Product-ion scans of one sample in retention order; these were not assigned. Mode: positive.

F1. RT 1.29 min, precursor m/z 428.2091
114.0905	100
183.0972	85
155.1126	49
251.1664	49
409.1581	49
132.0967	46
178.1708	44
225.1143	44
225.0845	41
226.1175	40

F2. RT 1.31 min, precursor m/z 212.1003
149.0597	100
105.0339	34
150.0614	18
106.0344	8
151.0404	6
165.0540	6
172.1490	6
107.0492	5
125.0575	5
155.0760	5

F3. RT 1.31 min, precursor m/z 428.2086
183.1025	100
114.0897	91
225.1127	70
149.0590	44
321.2088	42
115.0968	40
200.0297	38
315.7635	38
201.1107	36
224.0954	36

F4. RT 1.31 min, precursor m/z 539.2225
337.1031	100
338.1079	44
225.1102	43
365.1330	22
405.0910	20
235.0469	19
287.7699	19
149.0620	17
226.1085	17
310.1302	16

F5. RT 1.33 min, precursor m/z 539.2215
337.1052	100
225.1085	47
338.1082	43
365.1328	20
225.1409	13
332.1375	13
325.9465	13
211.0952	12
337.1520	12
181.0959	12

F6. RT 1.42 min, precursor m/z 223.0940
223.0907	100
165.1255	59
139.1123	56
127.0757	56
161.0234	56
159.9686	54
181.0854	53
151.0771	52
177.0978	51
137.0544	50

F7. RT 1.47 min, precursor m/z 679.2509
365.1354	100
337.1046	60
366.1380	28
338.1113	11
367.1366	11
365.1830	9
336.2330	6
347.0531	5
316.8135	5
397.2041	5

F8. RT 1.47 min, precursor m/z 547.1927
337.1032	100
338.1085	23
233.0786	17
365.1288	12
339.1126	5
314.1689	5
486.3239	5
85.9282	5
233.1114	5
234.0806	5

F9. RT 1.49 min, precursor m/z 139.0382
139.0381	100
116.9687	40
91.1111	38
90.8788	35
79.0245	31
97.9921	31
97.0675	29
111.0473	28
84.9562	25
121.0625	22

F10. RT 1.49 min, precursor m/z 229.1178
149.0583	100
229.1206	53
211.0994	48
183.1095	36
150.0624	32
105.0323	29
193.1210	20
210.0828	19
118.0842	18
115.0926	17

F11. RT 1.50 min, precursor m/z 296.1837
183.0988	100
257.2502	28
254.0508	22
101.0619	18
118.0846	18
165.0907	18
229.0984	18
139.1076	18
174.0714	18
151.1162	18

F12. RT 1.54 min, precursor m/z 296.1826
183.0997	100
261.1429	36
115.0414	34
241.1433	32
211.0059	30
167.1625	30
227.1140	29
294.2126	28
162.0847	27
237.1869	27

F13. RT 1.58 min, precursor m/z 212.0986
149.0605	100
105.0337	53
150.0626	21
212.0975	10
107.0471	9
106.0560	9
153.0945	8
135.0765	8
180.0702	8
131.0819	8

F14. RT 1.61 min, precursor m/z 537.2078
337.1052	100
225.1091	36
338.1088	21
365.1356	18
155.0710	14
163.0730	14
290.1148	14
378.1488	13
225.9919	12
225.0217	11

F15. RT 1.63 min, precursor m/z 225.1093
225.1107	100
159.9708	50
207.1038	49
162.0618	37
209.0804	36
125.0558	32
164.1078	26
155.1032	24
166.0975	24
191.2196	23

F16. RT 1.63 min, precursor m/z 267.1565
267.1602	100
185.1362	31
251.2482	29
175.0773	27
205.0881	27
139.1146	26
227.0840	24
209.1202	23
187.1051	21
111.0785	20

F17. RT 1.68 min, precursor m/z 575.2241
365.1349	100
337.1016	43
233.0773	31
366.1360	26
261.1060	22
504.1638	20
367.1453	18
239.1348	18
325.1576	17
334.0968	16

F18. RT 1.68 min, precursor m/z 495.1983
337.1034	100
338.1054	21
185.0799	15
347.1346	10
381.0923	7
181.0850	7
322.0680	7
228.1005	7
145.0617	7
265.1768	7

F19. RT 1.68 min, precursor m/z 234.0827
234.0836	100
181.0880	78
182.0523	48
99.0477	47
126.9838	45
199.0962	43
219.0240	42
215.0880	41
164.0875	39
105.0288	37

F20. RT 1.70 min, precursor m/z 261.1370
225.1143	100
227.1268	98
195.1012	69
157.1026	66
183.0972	65
127.1160	64
227.0871	60
243.2376	60
164.8294	59
226.1534	57

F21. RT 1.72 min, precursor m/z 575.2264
365.1358	100
337.1041	96
366.1363	43
338.1099	37
261.1064	35
339.0969	27
384.3084	26
555.0132	26
360.1466	26
270.0285	26

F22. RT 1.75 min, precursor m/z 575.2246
365.1364	100
337.1094	74
261.1098	57
366.1384	47
383.1112	28
260.2185	22
364.7103	22
338.1073	22
131.0501	22
243.0453	21

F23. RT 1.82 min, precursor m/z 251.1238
251.1252	100
173.0447	47
147.0556	46
211.0577	45
193.0767	41
235.2102	41
239.0763	39
137.0590	37
122.0596	36
133.1038	34

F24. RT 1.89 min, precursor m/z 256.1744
239.1496	100
133.0842	41
89.0600	31
99.0417	23
177.1195	21
163.0738	21
221.1354	17
166.0949	16
227.1977	16
105.0320	15

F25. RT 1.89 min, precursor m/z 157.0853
157.0827	100
139.0767	83
99.0457	44
91.0532	42
129.1071	42
111.0805	40
111.9664	40
114.9731	37
123.0802	35
141.0886	34

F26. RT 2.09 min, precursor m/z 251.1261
251.1252	100
86.0979	12
209.0671	11
125.0625	10
221.0647	10
101.0560	9
197.0860	9
115.0734	9
124.0775	8
235.1404	8

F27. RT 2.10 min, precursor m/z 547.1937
337.1038	100
338.1078	33
233.0761	18
285.1693	9
163.0743	8
365.1332	8
305.1308	7
233.1497	6
234.0807	6
272.1527	6

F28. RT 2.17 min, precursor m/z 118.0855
118.0874	100
118.1235	37
118.0501	26
117.0909	24

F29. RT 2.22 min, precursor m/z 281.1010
281.0984	100
268.0682	77
265.1413	50
244.2277	46
148.1111	42
259.0589	41
161.0957	40
255.0659	39
143.1065	38
131.9780	38

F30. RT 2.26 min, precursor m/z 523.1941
337.1040	100
338.1062	51
209.0794	15
313.1587	8
339.1413	8
389.0890	7
205.0881	7
311.1432	7
189.0953	6
267.1234	6

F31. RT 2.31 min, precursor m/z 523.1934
337.1045	100
338.1087	26
209.0780	18
235.0795	7
195.1017	7
281.1390	7
187.0210	6
185.0770	6
227.1652	6
266.2822	5

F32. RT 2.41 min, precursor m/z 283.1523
283.1525	100
265.1435	18
281.1379	17
141.0935	15
267.1207	14
205.1214	12
161.1118	12
193.0935	12
266.1457	12
231.1384	11

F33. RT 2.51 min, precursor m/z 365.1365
365.1349	100
95.0473	17
306.7650	16
250.0745	15
363.1675	14
141.0581	14
173.1365	14
105.0371	13
102.1279	13
199.1200	12

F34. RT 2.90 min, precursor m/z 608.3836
608.3858	100
591.3644	60
307.1505	43
365.1338	38
177.1122	35
181.0469	33
605.2258	27
267.1587	26
337.1013	24
133.0840	22

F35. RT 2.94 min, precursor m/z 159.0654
159.0679	100
141.0878	55
99.0810	47
100.0813	36
97.9687	32
120.9446	32
116.9878	31
117.0523	31
99.0458	26
141.0063	26

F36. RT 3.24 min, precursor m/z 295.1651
295.1662	100
279.1389	38
121.0368	32
277.1558	31
278.1552	28
211.0717	24
211.1352	22
261.1234	18
237.0906	18
121.1020	17

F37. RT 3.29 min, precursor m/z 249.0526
230.0731	100
249.0521	72
99.0438	57
188.0799	53
189.1282	53
215.1028	52
139.1171	51
171.1101	51
205.1053	48
105.0697	48

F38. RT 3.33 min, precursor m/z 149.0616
149.0614	100
105.0336	21
106.0362	1

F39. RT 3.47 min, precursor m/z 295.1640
277.1547	100
279.1431	97
276.1987	65
241.1477	56
155.1057	46
121.0384	40
107.0836	38
167.1434	37
293.1765	35
239.1689	32

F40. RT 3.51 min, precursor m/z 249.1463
249.1466	100
217.1014	9
135.1112	8
138.0663	7
204.0760	7
105.0330	7
155.9511	7
123.0808	7
184.0749	7
189.1308	7

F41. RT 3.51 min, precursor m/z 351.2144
351.2133	100
349.1968	32
331.2328	16
151.0763	14
315.1804	14
333.2134	13
332.2047	13
279.0993	13
349.1561	12
135.0798	11

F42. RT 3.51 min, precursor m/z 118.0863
118.0880	100
99.9499	30
89.0575	16
107.9953	9

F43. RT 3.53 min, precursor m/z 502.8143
133.0854	100
177.1118	89
89.0592	69
295.1444	59
221.1399	58
199.1189	57
265.1590	50
295.0932	40
243.1449	39
140.0613	35

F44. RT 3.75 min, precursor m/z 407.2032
407.2048	100
251.1285	21
233.0779	20
405.1872	20
99.0439	16
227.1253	14
389.1977	13
143.1101	13
389.2547	12
177.1139	12

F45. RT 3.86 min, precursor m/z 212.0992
149.0600	100
105.0336	39
150.0622	20
106.0370	6
212.1001	3
124.1683	2
195.1014	2
148.1111	2

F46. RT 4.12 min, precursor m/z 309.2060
309.2037	100
291.1926	83
205.1199	72
207.1377	66
273.1851	57
138.0902	56
149.0952	52
145.0884	48
123.0819	48
275.2017	48

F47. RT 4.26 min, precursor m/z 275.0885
275.0886	100
216.1154	27
257.1638	27
89.0687	25
197.1472	24
119.1063	23
190.1025	23
230.1587	22
176.1098	21
95.0879	20

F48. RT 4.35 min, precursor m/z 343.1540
163.0759	100
263.0999	21
135.0783	19
309.2039	19
327.1743	16
132.1006	14
153.1268	13
341.2190	12
86.0980	12
85.0810	12

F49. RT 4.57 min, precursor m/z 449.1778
449.1784	100
333.0927	14
276.1977	8
415.2407	6
416.2304	6
244.1406	5
433.2559	5
171.0990	5
121.1041	4
156.0901	4

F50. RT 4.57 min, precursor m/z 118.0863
118.0863	100
118.0652	18
117.0759	14
117.9809	7

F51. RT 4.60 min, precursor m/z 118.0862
118.0858	100
102.0496	18

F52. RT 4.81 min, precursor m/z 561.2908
227.1290	100
543.2775	89
559.3235	76
373.1853	61
559.4254	61
337.1005	60
199.0963	56
541.3932	55
213.1129	52
558.4182	52

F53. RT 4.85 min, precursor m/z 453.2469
453.2492	100
451.2363	30
451.2695	24
135.1160	21
225.1804	18
233.0761	18
310.1375	15
409.1665	14
209.0844	12
199.1593	12

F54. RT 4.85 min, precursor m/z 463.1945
463.1940	100
461.2146	22
443.2616	17
347.1137	17
125.0937	14
149.0612	14
233.0780	14
217.1426	13
245.1366	12
461.2476	12

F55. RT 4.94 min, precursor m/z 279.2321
279.2289	100
107.0823	29
109.1010	27
91.0534	24
163.1089	23
179.0823	23
149.0573	21
99.0815	17
173.0503	16
179.1010	16

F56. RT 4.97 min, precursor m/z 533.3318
373.2177	100
359.2460	88
239.1944	87
374.2261	85
125.0958	77
217.1422	76
495.3250	73
531.2971	72
518.3221	69
261.1179	67

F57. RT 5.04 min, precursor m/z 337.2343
337.2362	100
335.2195	41
321.1698	32
304.1695	31
321.2159	27
238.1644	22
81.0733	20
165.0846	19
253.1404	18
285.9250	18

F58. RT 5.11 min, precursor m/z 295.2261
261.2224	100
279.2328	94
277.2151	82
233.2267	76
121.1012	72
151.1456	53
251.2358	52
141.1264	45
135.1170	41
237.1533	37

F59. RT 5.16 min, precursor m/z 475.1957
149.0602	100
117.0906	50
193.0866	35
105.0330	13
163.0754	12
261.1086	10
341.1004	10
261.1807	9
195.0957	9
207.0662	8

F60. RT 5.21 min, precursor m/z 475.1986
163.0746	100
475.2039	63
415.1878	34
164.0785	30
149.0247	27
355.1646	25
109.0643	24
473.2080	18
125.0999	17
105.0335	17

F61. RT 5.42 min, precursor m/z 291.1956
226.1359	100
121.1065	97
282.1067	96
113.0970	94
115.1120	94
161.1121	94
152.0759	93
183.1003	93
194.1643	92
240.0892	90

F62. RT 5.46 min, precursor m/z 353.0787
353.0790	100
309.2126	21
221.1534	19
175.0748	18
147.0992	18
319.2200	18
85.0259	17
175.1274	17
185.1175	16
196.1745	16

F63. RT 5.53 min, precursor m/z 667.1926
353.0793	100
337.1041	21
354.0838	21
355.0798	9
351.1164	7
213.1170	6
253.1139	5
163.0757	5
355.2193	5
650.3835	5

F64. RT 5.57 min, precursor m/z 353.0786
353.0779	100
351.2112	36
255.2215	33
99.0815	32
318.2803	30
117.0910	30
221.1298	30
263.2353	28
288.2391	28
150.1015	27

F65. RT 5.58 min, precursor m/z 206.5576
195.0507	100
105.0329	84
109.0619	35
186.1060	34
148.0845	32
179.0024	31
101.0540	23
149.0925	19
106.0337	18
197.0092	15

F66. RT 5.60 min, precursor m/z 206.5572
105.0340	100
197.0106	53
160.9907	44
188.0662	29
93.0693	27
199.0470	25
146.0619	25
161.0462	24
149.0924	22
168.8269	16

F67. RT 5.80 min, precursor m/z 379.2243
175.0160	100
379.2238	39
305.1533	32
193.0258	21
249.0894	19
323.1629	16
176.0177	13
175.0421	5
250.0959	5
267.1053	5

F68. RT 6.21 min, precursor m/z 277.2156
277.2140	100
91.0513	81
241.1967	66
179.1423	52
163.1510	49
207.1371	48
149.0924	46
152.1138	45
167.1111	45
153.1340	43

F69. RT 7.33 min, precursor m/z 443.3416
443.3350	100
427.3159	10
427.3431	9
333.1103	8
211.1463	8
425.3377	7
239.1781	7
185.1389	7
426.3099	7
407.3183	7

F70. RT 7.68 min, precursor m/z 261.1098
261.1121	100
191.1434	26
178.1204	25
121.0253	16
151.1088	16
162.1276	16
108.0862	16
195.9907	15
259.2958	15
207.1400	14

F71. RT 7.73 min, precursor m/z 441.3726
423.3608	100
425.3326	66
439.3097	56
121.1007	53
405.3532	44
423.2437	44
357.2477	39
185.1264	38
439.3654	36
173.1301	36

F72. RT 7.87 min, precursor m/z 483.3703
481.3523	100
483.3716	70
465.3829	30
125.0954	13
178.1201	13
480.3492	12
189.1077	11
97.0995	10
95.0831	9
227.1255	8

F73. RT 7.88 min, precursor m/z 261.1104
261.1099	100
189.0815	19
209.1531	17
198.8114	15
151.1137	13
227.1382	12
219.0857	11
201.1473	10
189.0132	10
189.1006	9

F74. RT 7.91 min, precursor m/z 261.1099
261.1095	100
149.1045	16
123.0786	12
217.1452	12
139.1122	12
136.0880	11
209.1503	11
209.1704	10
143.0837	10
154.0158	10

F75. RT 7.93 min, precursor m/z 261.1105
261.1089	100
123.0831	16
162.1050	13
116.9813	11
226.1476	11
203.1146	9
209.1132	8
74.9024	6
257.9854	5
229.8063	3

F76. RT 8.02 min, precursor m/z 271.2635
271.2600	100
200.1706	45
253.2154	45
123.1185	44
137.1361	39
125.0960	38
109.1346	37
111.0828	37
191.1759	33
253.1806	32

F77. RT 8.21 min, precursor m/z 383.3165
383.3123	100
381.1157	46
201.1644	42
178.1682	34
165.1587	31
218.1835	30
364.3233	29
85.0992	28
107.0904	27
99.1150	26

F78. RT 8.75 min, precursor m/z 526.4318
509.4064	100
526.4355	95
133.0872	63
215.1434	59
493.3939	49
177.1144	42
509.4756	39
247.8286	36
157.1249	32
175.1333	32

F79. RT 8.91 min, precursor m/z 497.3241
497.3250	100
389.2779	10
453.3624	9
111.0787	9
175.0171	9
238.9539	9
335.7054	9
127.1095	8
87.0455	8
161.1313	8

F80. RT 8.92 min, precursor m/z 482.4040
465.3820	100
133.0880	80
337.1041	73
441.3013	56
466.3875	52
283.1793	51
482.4028	38
151.0993	37
338.1076	34
479.3762	34

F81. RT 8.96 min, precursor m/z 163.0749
105.0322	100
163.0770	63
147.0871	41
123.0963	29
124.0952	12

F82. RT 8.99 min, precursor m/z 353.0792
351.2145	100
351.1815	71
88.0771	55
163.1353	52
331.7064	52
353.0825	48
351.2761	47
176.1334	45
333.2027	45
337.2614	44

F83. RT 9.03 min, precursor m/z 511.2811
142.9380	100
511.2841	29
160.9476	17
365.1340	12
211.1382	9
251.2698	7
143.9408	7
181.1519	7
356.1395	6
107.9063	6

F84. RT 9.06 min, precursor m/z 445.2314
443.3335	100
445.2336	59
179.0655	14
132.0995	11
443.3925	9
308.2945	7
425.3658	7
130.1004	7
159.0466	7
334.1180	7

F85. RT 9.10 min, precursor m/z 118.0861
118.0858	100
117.9422	21
118.1279	17
117.0544	15

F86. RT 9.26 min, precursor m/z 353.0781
351.2157	100
353.0765	97
351.2725	38
281.1852	36
151.0930	33
165.0896	33
231.1035	33
252.1342	32
335.2541	32
216.9285	30

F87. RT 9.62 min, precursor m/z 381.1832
133.1180	100
117.1177	76
232.2525	74
345.1523	70
176.0948	69
203.1648	67
87.0579	66
333.0718	66
197.1015	64
254.0680	63

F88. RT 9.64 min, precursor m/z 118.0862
118.0862	100
116.4657	22

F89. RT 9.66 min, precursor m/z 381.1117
363.3008	100
115.0756	97
363.2734	97
185.1311	96
337.2220	90
189.1064	84
129.1006	79
312.8354	78
334.3064	78
362.3420	76

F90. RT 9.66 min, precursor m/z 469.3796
469.3760	100
216.9288	24
162.9819	17
124.0864	16
98.9272	15
115.1088	15
120.9926	14
173.1601	14
352.7948	14
449.3914	14

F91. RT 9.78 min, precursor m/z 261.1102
261.1106	100
135.0421	10
124.0820	8
123.0479	7
127.0736	7
164.0776	7
151.0969	7
209.1478	6
219.8872	6
203.1005	6

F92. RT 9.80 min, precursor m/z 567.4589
567.4592	100
282.2777	20
282.3022	17
310.3106	16
230.8380	15
338.1084	15
565.5698	15
547.4981	14
337.1006	14
553.5302	12

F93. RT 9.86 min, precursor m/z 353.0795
351.2137	100
353.0799	91
216.9165	63
183.1191	41
335.2213	37
282.1601	35
217.9374	33
133.0881	33
187.1028	32
151.1017	31

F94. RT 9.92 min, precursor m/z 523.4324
523.4302	100
337.1027	13
257.2355	11
242.2837	10
439.1784	10
503.2986	9
514.8383	9
335.3189	9
513.2834	9
521.3400	9

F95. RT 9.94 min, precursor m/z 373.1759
313.1770	100
371.2263	50
255.1266	39
172.0321	36
226.9498	36
254.1402	34
327.1976	34
334.0795	32
355.2451	32
174.0692	31

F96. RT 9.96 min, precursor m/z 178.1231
178.1242	100
119.0494	20
160.0640	16
163.1062	15
139.9131	14
96.0811	14
121.0794	14
135.0905	13
87.9243	12
119.0930	12

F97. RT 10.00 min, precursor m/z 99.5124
98.0091	100
89.0013	67
88.0250	57
79.0158	56
87.0030	51
88.0045	46
96.0071	46
97.0098	46
82.0104	39
92.9888	38

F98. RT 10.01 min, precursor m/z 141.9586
106.9444	100
125.9854	96
113.9631	84
101.0700	56
139.9859	51
97.9686	50
115.9858	49
121.0363	46
141.9557	43
99.9500	42

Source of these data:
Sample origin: Homo sapiens
MS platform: maXis
Preparation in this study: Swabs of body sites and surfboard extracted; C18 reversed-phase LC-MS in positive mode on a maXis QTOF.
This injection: method: C18 reversed phase, positive mode, maXis; material: skin swab: Head
Data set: Surferbiome Ireland
Repository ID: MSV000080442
